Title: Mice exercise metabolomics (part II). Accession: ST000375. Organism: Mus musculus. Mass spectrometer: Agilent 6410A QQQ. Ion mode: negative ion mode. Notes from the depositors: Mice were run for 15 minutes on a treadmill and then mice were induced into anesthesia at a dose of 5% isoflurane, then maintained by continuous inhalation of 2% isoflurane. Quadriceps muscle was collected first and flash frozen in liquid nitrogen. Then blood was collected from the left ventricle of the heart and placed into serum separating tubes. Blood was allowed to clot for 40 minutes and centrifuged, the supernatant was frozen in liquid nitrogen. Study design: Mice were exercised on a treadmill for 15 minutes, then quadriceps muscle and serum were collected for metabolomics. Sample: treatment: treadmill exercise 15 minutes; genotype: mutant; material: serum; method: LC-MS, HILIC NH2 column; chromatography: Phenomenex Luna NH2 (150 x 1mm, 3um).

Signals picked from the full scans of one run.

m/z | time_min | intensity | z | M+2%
249.039 | 1.37 | 5.6e3 | 1 | -
261.058 | 1.49 | 4.0e3 | - | -
675.482 | 1.54 | 8.7e3 | 1 | -
655.508 | 1.54 | 4.6e3 | - | -
629.492 | 1.55 | 6.0e3 | 1 | 38
682.588 | 1.55 | 4.4e3 | - | -
600.513 | 1.57 | 6.6e4 | 1 | 38
598.499 | 1.57 | 7.5e3 | 1 | -
564.537 | 1.59 | 1.2e4 | 1 | 11
699.520 | 1.59 | 1.1e4 | 1 | -
572.483 | 1.59 | 4.7e3 | 1 | 45
281.249 | 1.59 | 3.9e3 | 1 | -
727.550 | 1.59 | 3.7e3 | 1 | -
624.558 | 1.60 | 3.8e4 | 1 | 13
653.532 | 1.60 | 1.1e4 | 1 | -
239.061 | 1.60 | 6.1e3 | 1 | -
679.547 | 1.60 | 6.1e3 | - | -
725.535 | 1.60 | 5.8e3 | 1 | -
435.290 | 1.60 | 5.3e3 | 1 | 56
622.543 | 1.60 | 5.2e3 | 1 | -
165.042 | 1.60 | 4.9e3 | 1 | -
610.543 | 1.60 | 4.2e3 | 1 | -
652.526 | 1.60 | 3.8e3 | - | -
313.080 | 1.60 | 3.7e3 | 1 | -
223.030 | 1.60 | 3.6e3 | - | -
336.328 | 1.62 | 2.2e4 | 1 | 4
59.015 | 1.62 | 1.6e4 | 1 | -
396.349 | 1.62 | 9.0e3 | 1 | -
372.305 | 1.62 | 5.9e3 | 1 | 38
242.177 | 1.62 | 4.0e3 | 1 | -
417.323 | 1.64 | 8.0e3 | 1 | -
461.292 | 1.64 | 5.8e3 | 1 | 26
389.292 | 1.65 | 5.4e3 | 1 | -
412.344 | 1.65 | 4.0e3 | - | -
864.578 | 1.69 | 2.4e5 | 1 | 46
840.559 | 1.69 | 1.2e5 | 1 | 51
818.582 | 1.69 | 6.3e4 | 1 | 31
892.603 | 1.69 | 1.9e4 | 1 | 39
844.578 | 1.69 | 1.7e4 | - | -
890.587 | 1.69 | 1.4e4 | 1 | -
850.567 | 1.69 | 1.1e4 | 1 | 47
862.560 | 1.69 | 1.0e4 | 1 | -
838.547 | 1.69 | 8.5e3 | 1 | -
888.574 | 1.69 | 7.7e3 | 1 | -
836.546 | 1.69 | 6.6e3 | 1 | -
848.585 | 1.69 | 6.2e3 | 1 | -
846.601 | 1.69 | 6.0e3 | 1 | -
816.563 | 1.70 | 4.9e4 | 1 | -
790.553 | 1.70 | 2.2e4 | - | -
793.561 | 1.70 | 1.2e4 | - | -
814.542 | 1.70 | 5.5e3 | 1 | -
804.569 | 1.70 | 4.8e3 | 1 | 43
826.556 | 1.70 | 4.5e3 | 1 | 47
792.548 | 1.72 | 1.5e4 | - | -
626.347 | 1.74 | 3.8e3 | 1 | -
530.303 | 1.75 | 7.3e3 | 1 | 43
554.344 | 1.75 | 7.2e3 | 1 | -
556.326 | 1.75 | 6.6e3 | 1 | 42
602.313 | 1.75 | 4.9e3 | 1 | 67
817.551 | 1.77 | 7.3e3 | - | -
844.562 | 1.79 | 6.7e3 | - | -
247.043 | 1.82 | 1.1e4 | - | -
249.038 | 1.82 | 4.7e3 | - | -
746.508 | 1.87 | 5.2e3 | 1 | -
966.001 | 1.89 | 8.7e3 | - | -
762.519 | 1.89 | 4.8e3 | - | -
239.061 | 1.89 | 3.6e3 | - | -
890.587 | 1.95 | 1.4e4 | 1 | -
850.567 | 1.95 | 1.3e4 | 1 | 46
848.590 | 1.95 | 8.4e3 | 1 | -
862.560 | 1.95 | 8.1e3 | 1 | -
888.575 | 1.95 | 7.0e3 | 1 | -
372.304 | 1.95 | 6.3e3 | 1 | 43
764.542 | 1.95 | 6.2e3 | - | -
814.550 | 1.95 | 5.3e3 | 1 | -
765.558 | 1.95 | 4.6e3 | - | -
629.498 | 1.95 | 4.5e3 | - | -
572.482 | 1.95 | 4.4e3 | 1 | 46
864.577 | 1.97 | 2.4e5 | 1 | 47
840.564 | 1.97 | 1.1e5 | 1 | -
818.586 | 1.97 | 8.9e4 | 1 | 30
600.513 | 1.97 | 7.2e4 | 1 | 39
816.566 | 1.97 | 5.3e4 | 1 | -
792.565 | 1.97 | 3.3e4 | 1 | -
790.559 | 1.97 | 2.6e4 | 1 | -
892.604 | 1.97 | 2.4e4 | 1 | 40
844.587 | 1.97 | 2.3e4 | 1 | -
794.551 | 1.97 | 2.2e4 | 1 | 32
789.610 | 1.97 | 1.3e4 | - | -
846.610 | 1.97 | 1.0e4 | 1 | -
766.532 | 1.97 | 7.8e3 | 1 | 73
826.558 | 1.97 | 5.8e3 | 1 | 44
598.500 | 1.97 | 5.6e3 | 1 | -
878.590 | 1.97 | 4.4e3 | 1 | -
788.541 | 1.97 | 4.0e3 | - | -
59.015 | 1.99 | 2.3e4 | 1 | -
653.535 | 1.99 | 2.2e4 | 1 | -
699.518 | 1.99 | 1.8e4 | 1 | -
651.520 | 1.99 | 1.4e4 | 1 | -
679.550 | 1.99 | 1.3e4 | - | -
